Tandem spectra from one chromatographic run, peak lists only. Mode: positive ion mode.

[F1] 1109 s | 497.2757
1) 89.037:3
2) 133.103:3
3) 145.031:6
4) 145.095:3
5) 159.118:2
6) 175.146:2
7) 177.055:100
8) 178.057:10
9) 179.068:3
10) 187.162:4
11) 195.065:11
12) 196.064:2
13) 257.226:4
14) 285.211:3
15) 303.229:2

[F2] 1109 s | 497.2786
1) 118.069:2
2) 133.109:2
3) 135.118:3
4) 145.026:7
5) 145.056:2
6) 145.105:2
7) 147.115:3
8) 159.112:3
9) 173.136:2
10) 177.055:100
11) 178.056:13
12) 195.064:18
13) 196.068:2
14) 257.222:5
15) 257.276:2
16) 258.224:2
17) 267.213:2
18) 303.238:5

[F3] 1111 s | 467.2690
1) 119.050:7
2) 131.089:14
3) 145.117:10
4) 147.047:100
5) 147.119:9
6) 148.048:7
7) 149.128:6
8) 161.128:6
9) 162.205:5
10) 165.055:38
11) 187.146:6
12) 257.231:22
13) 257.278:6
14) 258.221:5
15) 421.266:13

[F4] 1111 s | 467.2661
1) 93.071:3
2) 105.070:6
3) 119.046:5
4) 133.099:5
5) 145.106:8
6) 147.045:100
7) 147.113:5
8) 148.047:7
9) 149.134:3
10) 159.119:5
11) 165.056:24
12) 166.058:7
13) 173.134:6
14) 187.150:5
15) 201.166:7
16) 257.225:12
17) 258.227:4
18) 275.232:3
19) 276.238:3
20) 277.064:3
21) 421.272:13
22) 422.275:4

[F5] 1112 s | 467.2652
1) 69.066:2
2) 119.046:4
3) 131.087:2
4) 133.100:5
5) 135.120:2
6) 145.100:8
7) 147.044:100
8) 147.118:6
9) 148.048:12
10) 149.047:3
11) 159.116:4
12) 165.056:34
13) 165.156:3
14) 166.055:4
15) 173.135:4
16) 187.167:2
17) 201.164:6
18) 202.167:3
19) 243.211:2
20) 257.229:13
21) 421.271:13
22) 422.266:3

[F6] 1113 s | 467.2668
1) 91.053:4
2) 105.078:3
3) 119.049:4
4) 121.103:3
5) 131.087:2
6) 133.105:8
7) 145.101:7
8) 147.044:100
9) 147.117:3
10) 148.047:12
11) 159.110:4
12) 161.126:2
13) 165.054:39
14) 166.054:4
15) 173.132:5
16) 175.152:4
17) 187.148:2
18) 201.171:3
19) 257.228:10
20) 258.227:2
21) 421.274:13
22) 422.273:5

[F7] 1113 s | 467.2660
1) 83.082:2
2) 105.071:3
3) 119.047:4
4) 131.085:3
5) 133.107:4
6) 135.111:3
7) 145.101:7
8) 147.044:100
9) 147.117:5
10) 148.049:7
11) 149.130:3
12) 159.124:4
13) 165.056:31
14) 166.058:5
15) 175.147:4
16) 177.164:2
17) 187.145:5
18) 201.163:5
19) 257.227:16
20) 258.230:6
21) 421.268:13
22) 422.282:3

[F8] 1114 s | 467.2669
1) 105.069:3
2) 109.100:2
3) 119.052:4
4) 121.102:3
5) 131.087:4
6) 133.097:5
7) 145.102:6
8) 147.045:100
9) 147.127:3
10) 148.046:9
11) 159.119:4
12) 165.056:30
13) 166.057:3
14) 173.128:5
15) 175.147:3
16) 201.166:3
17) 215.160:2
18) 257.227:11
19) 258.226:3
20) 421.274:9
21) 422.278:4

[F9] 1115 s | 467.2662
1) 119.049:5
2) 119.084:6
3) 133.099:7
4) 145.100:7
5) 147.044:100
6) 147.113:3
7) 148.047:7
8) 159.118:4
9) 161.129:3
10) 165.054:46
11) 165.101:3
12) 166.059:3
13) 173.133:3
14) 187.149:3
15) 201.166:3
16) 257.226:11
17) 258.232:5
18) 275.264:3
19) 298.234:3
20) 303.232:3
21) 421.284:10
22) 422.286:4

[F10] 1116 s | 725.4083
1) 285.178:17
2) 299.200:20
3) 317.209:28
4) 345.204:43
5) 363.214:100
6) 364.215:23
7) 615.384:15
8) 629.378:20
9) 633.384:16
10) 634.383:17
11) 647.388:38
12) 648.394:18
13) 657.369:19
14) 661.397:42
15) 662.415:21
16) 665.417:23
17) 675.397:35
18) 679.403:33
19) 680.417:23
20) 693.403:27
21) 694.397:20
22) 707.417:30

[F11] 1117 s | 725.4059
1) 245.154:27
2) 303.198:16
3) 313.174:16
4) 317.213:23
5) 331.191:30
6) 345.210:60
7) 363.217:100
8) 364.218:29
9) 615.372:19
10) 629.381:43
11) 633.383:18
12) 647.387:47
13) 648.389:20
14) 661.403:36
15) 662.405:15
16) 665.414:20
17) 675.384:37
18) 675.482:15
19) 679.421:60
20) 680.428:18
21) 693.400:46
22) 707.421:19

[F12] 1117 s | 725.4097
1) 213.129:23
2) 245.153:34
3) 259.138:20
4) 317.210:35
5) 331.195:28
6) 345.206:64
7) 346.202:36
8) 363.219:100
9) 364.213:30
10) 435.270:21
11) 629.378:23
12) 633.411:27
13) 647.396:71
14) 648.392:31
15) 661.386:31
16) 665.410:25
17) 675.384:33
18) 679.417:56
19) 680.424:41
20) 693.416:62
21) 694.387:24
22) 707.414:49

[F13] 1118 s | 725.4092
1) 245.150:26
2) 285.184:28
3) 313.179:24
4) 317.214:20
5) 331.189:20
6) 345.205:62
7) 363.217:100
8) 364.222:18
9) 615.377:15
10) 629.390:18
11) 633.372:14
12) 647.396:42
13) 648.391:20
14) 657.367:16
15) 661.398:27
16) 665.412:17
17) 675.396:23
18) 679.425:35
19) 680.437:18
20) 693.409:30
21) 694.412:20
22) 707.413:31

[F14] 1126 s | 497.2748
1) 105.084:4
2) 117.033:3
3) 131.086:5
4) 133.100:3
5) 145.028:7
6) 173.127:6
7) 177.054:100
8) 178.061:14
9) 187.149:3
10) 195.066:18
11) 196.060:5
12) 437.240:3
13) 451.288:9
14) 452.278:4

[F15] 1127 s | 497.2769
1) 81.073:3
2) 95.087:2
3) 105.070:3
4) 107.084:3
5) 123.109:3
6) 133.106:3
7) 135.114:3
8) 145.027:3
9) 145.102:2
10) 147.116:3
11) 159.115:2
12) 163.032:2
13) 173.129:3
14) 177.055:100
15) 178.061:12
16) 195.067:24
17) 196.065:2
18) 201.163:4
19) 219.125:3
20) 257.229:6
21) 451.296:10
22) 452.285:3

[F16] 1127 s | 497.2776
1) 119.083:2
2) 133.097:5
3) 145.029:8
4) 145.105:4
5) 173.131:3
6) 177.055:100
7) 178.057:10
8) 179.144:3
9) 195.067:20
10) 196.067:3
11) 201.168:3
12) 257.227:7
13) 258.230:3
14) 451.280:7
15) 452.285:5

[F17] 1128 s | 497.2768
1) 133.102:5
2) 145.026:6
3) 177.055:100
4) 178.057:13
5) 195.067:19
6) 257.227:6
7) 451.286:6
8) 452.296:3

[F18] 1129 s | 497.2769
1) 145.026:4
2) 145.101:4
3) 177.054:100
4) 178.059:11
5) 187.148:2
6) 195.066:19
7) 257.225:6
8) 451.283:6
9) 452.281:3

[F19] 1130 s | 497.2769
1) 133.101:3
2) 145.030:4
3) 145.101:3
4) 177.055:100
5) 178.059:11
6) 195.067:17
7) 196.067:2
8) 201.164:2
9) 257.228:7
10) 451.285:7
11) 452.285:3

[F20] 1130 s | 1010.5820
1) 177.055:8
2) 381.221:6
3) 479.263:8
4) 497.285:100
5) 497.510:5
6) 498.291:24
7) 498.379:13
8) 499.340:5
9) 514.491:4

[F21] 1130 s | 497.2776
1) 133.101:2
2) 145.030:4
3) 145.101:3
4) 177.055:100
5) 178.059:12
6) 195.066:18
7) 257.228:7
8) 451.280:7
9) 452.280:2

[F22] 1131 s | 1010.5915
1) 177.056:8
2) 479.291:11
3) 497.292:100
4) 497.492:5
5) 498.294:25
6) 505.735:5
7) 514.325:7

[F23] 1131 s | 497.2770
1) 133.103:3
2) 145.029:5
3) 145.101:2
4) 177.055:100
5) 178.058:11
6) 195.066:19
7) 196.069:2
8) 257.228:8
9) 451.281:6

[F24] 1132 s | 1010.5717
1) 177.052:12
2) 479.260:6
3) 497.292:100
4) 498.291:28
5) 499.322:8
6) 514.314:6
7) 566.431:5
8) 713.461:4

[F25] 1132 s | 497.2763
1) 133.103:3
2) 145.029:6
3) 145.101:3
4) 177.055:100
5) 178.059:12
6) 195.066:19
7) 257.228:7
8) 451.284:7
9) 452.294:2

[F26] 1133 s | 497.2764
1) 133.100:3
2) 145.029:5
3) 145.101:3
4) 173.131:2
5) 177.055:100
6) 178.058:11
7) 195.067:17
8) 196.069:2
9) 257.228:7
10) 451.285:6
11) 452.282:2

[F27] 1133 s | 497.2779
1) 133.101:3
2) 145.029:5
3) 145.102:2
4) 177.055:100
5) 178.057:11
6) 195.066:21
7) 196.069:2
8) 257.226:6
9) 451.285:7
10) 452.290:3

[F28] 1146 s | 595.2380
1) 95.102:93
2) 101.078:100
3) 149.091:98

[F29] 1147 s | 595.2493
1) 99.036:5
2) 327.170:5
3) 535.437:5
4) 595.256:100

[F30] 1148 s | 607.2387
1) 269.229:64
2) 276.228:62
3) 547.301:100

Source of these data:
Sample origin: Eremophila pungens
Acquired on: micrOTOF-Q II
Phylogenetic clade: h12
Material: leaf extract
Setting: eremean
Study: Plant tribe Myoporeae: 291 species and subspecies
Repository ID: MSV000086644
